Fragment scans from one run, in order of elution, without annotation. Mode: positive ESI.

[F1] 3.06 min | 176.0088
<moz>69.979 80.979 82.970 86.004 86.992 87.095 95.009 95.996 97.002 97.994 104.014 106.999 109.990 116.005 119.921 125.012 125.999 146.007</moz>
<int>4 4 4 50 8 5 100 18 4 4 29 5 4 21 5 5 5 8</int>

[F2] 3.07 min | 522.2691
<moz>102.092 141.069 155.090 173.130 183.116 185.132 205.155 211.144 213.151 217.048 219.137 237.131 253.170 253.195 254.200 280.184 281.188 313.217 314.229 318.094 319.058 323.176 325.173 353.078 357.202 375.212 409.194 428.238</moz>
<int>14 18 15 15 76 74 12 12 19 12 13 15 22 100 24 12 40 28 42 13 13 18 20 11 16 17 12 13</int>

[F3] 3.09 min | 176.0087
<moz>76.997 86.004 86.994 87.063 94.947 95.009 95.999 97.006 104.014 107.994 116.005 116.998 125.011 146.009 147.005</moz>
<int>5 44 18 5 4 100 4 5 44 6 54 7 20 15 5</int>

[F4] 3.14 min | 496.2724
<moz>119.081 183.090 183.118 185.068 185.098 195.114 211.111 212.108 213.132 218.152 225.125 243.111 251.142 269.153 272.113 279.141 281.189 318.207 321.221 322.213 339.233 364.228 382.240 383.242 400.250 401.254 418.260 419.267</moz>
<int>7 14 8 7 12 7 35 7 7 16 11 10 19 37 7 15 7 12 8 7 26 19 58 27 100 32 15 7</int>

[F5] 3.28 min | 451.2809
<moz>125.084 133.101 135.074 149.059 157.101 162.096 185.094 186.103 187.112 188.088 197.099 199.069 211.111 224.118 231.140 239.137 251.143 253.146 268.141 283.184 285.148 286.156 398.235 399.243 416.242 417.250 434.255 435.258</moz>
<int>5 9 6 6 11 6 12 9 9 9 9 8 6 7 5 9 8 6 8 8 6 8 11 6 13 7 100 9</int>

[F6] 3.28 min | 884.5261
<moz>89.061 117.063 127.098 151.074 165.097 173.095 185.098 202.091 218.155 225.125 279.110 288.117 292.167 301.140 345.175 358.110 378.131 398.232 424.104 434.256 435.255 450.215 485.182 493.179 535.167 538.253 609.368 868.501</moz>
<int>8 7 7 8 9 7 12 9 7 19 7 8 8 10 8 9 7 9 8 100 16 11 8 8 7 8 7 8</int>

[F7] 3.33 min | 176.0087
<moz>76.998 77.984 78.985 86.004 91.977 94.930 95.008 104.014 109.988 116.005 117.003 120.962 125.010 146.009</moz>
<int>13 8 5 32 5 5 100 44 5 51 6 7 17 9</int>

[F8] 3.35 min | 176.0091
<moz>76.999 77.987 85.984 86.003 87.999 95.008 95.028 96.000 98.984 104.016 107.000 107.992 108.992 116.007 134.979 136.999 146.006</moz>
<int>20 6 5 34 5 100 6 26 6 33 19 12 4 49 4 4 16</int>

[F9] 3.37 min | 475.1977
<moz>144.079 169.074 171.054 171.091 172.094 173.067 198.079 199.086 201.098 213.099 259.113 260.117 271.108 272.110 380.252 457.193 458.200</moz>
<int>14 7 4 100 7 9 4 40 5 6 13 5 10 5 4 20 6</int>

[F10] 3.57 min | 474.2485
<moz>135.082 143.085 156.092 157.098 170.108 171.118 172.118 173.094 179.070 181.085 182.091 183.117 185.131 211.113 211.148 231.100 239.183 279.142 279.174 281.193 325.187 326.186 351.194 352.201 353.216 354.221 369.205 397.202</moz>
<int>14 13 10 17 23 16 11 13 100 33 11 64 57 20 13 11 14 12 26 10 22 15 45 12 77 13 42 15</int>

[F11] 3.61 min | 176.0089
<moz>86.002 86.992 95.009 95.997 96.998 97.993 104.014 107.995 116.006 116.124 125.009 146.008</moz>
<int>29 4 100 17 6 5 37 6 12 5 5 4</int>

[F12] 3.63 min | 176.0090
<moz>72.989 73.975 86.004 95.008 96.004 97.994 99.007 104.015 107.001 114.978 116.005 118.004 125.013 126.010 146.005</moz>
<int>4 6 28 100 14 6 8 23 30 4 21 5 4 6 15</int>

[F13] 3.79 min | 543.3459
<moz>283.167 284.170 301.177 302.176</moz>
<int>100 16 51 9</int>

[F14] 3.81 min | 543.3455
<moz>283.167 284.171 301.177 302.176</moz>
<int>100 11 29 5</int>

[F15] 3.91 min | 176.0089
<moz>76.996 77.987 86.002 86.996 95.010 103.997 104.017 107.003 116.006 116.994 146.009</moz>
<int>4 7 23 10 100 12 17 8 20 7 10</int>

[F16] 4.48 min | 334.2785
<moz>79.020 88.075 102.092 256.264 256.307 257.265</moz>
<int>62 12 8 100 5 13</int>

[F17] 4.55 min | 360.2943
<moz>79.021 83.085 95.087 114.089 121.101 125.095 135.117 156.139 240.271 247.243 265.255 282.278 283.285</moz>
<int>100 11 8 8 4 10 12 6 7 21 22 64 15</int>

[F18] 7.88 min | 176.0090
<moz>76.997 86.002 86.993 95.008 96.006 104.013 107.001 107.989 116.004 125.010 146.006</moz>
<int>13 48 14 100 8 34 5 5 45 8 4</int>

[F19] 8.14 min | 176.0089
<moz>72.990 76.910 76.997 77.989 81.994 86.003 86.993 87.928 95.008 95.996 104.013 106.990 116.006 117.005 125.011 146.004 156.985</moz>
<int>4 4 10 5 5 58 16 5 100 5 66 7 59 5 14 8 4</int>

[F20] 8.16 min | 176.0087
<moz>76.998 77.988 85.983 86.003 86.995 95.009 95.999 96.996 104.013 116.004 118.001 118.948 124.992 125.011 146.010</moz>
<int>16 9 5 26 4 100 11 9 28 17 5 7 4 6 14</int>

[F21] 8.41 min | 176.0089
<moz>73.980 77.001 77.988 86.003 88.922 92.906 94.923 95.007 95.999 102.953 104.008 107.001 109.984 116.005 120.964 125.012 146.004</moz>
<int>12 22 32 67 6 12 8 100 16 14 35 8 9 24 6 43 19</int>

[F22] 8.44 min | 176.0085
<moz>76.997 78.985 86.003 86.995 87.928 87.997 94.988 95.008 95.998 97.990 99.004 104.013 106.998 107.097 108.995 116.006 116.995 125.012 137.003</moz>
<int>6 5 30 14 8 7 14 100 11 12 8 45 10 6 11 35 12 8 8</int>

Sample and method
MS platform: Maxis II HD Bruker q-TOF
This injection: run type: standard; material: N-(1-hydroxy-3-phenylpropan-2-yl)benzamide
Dataset: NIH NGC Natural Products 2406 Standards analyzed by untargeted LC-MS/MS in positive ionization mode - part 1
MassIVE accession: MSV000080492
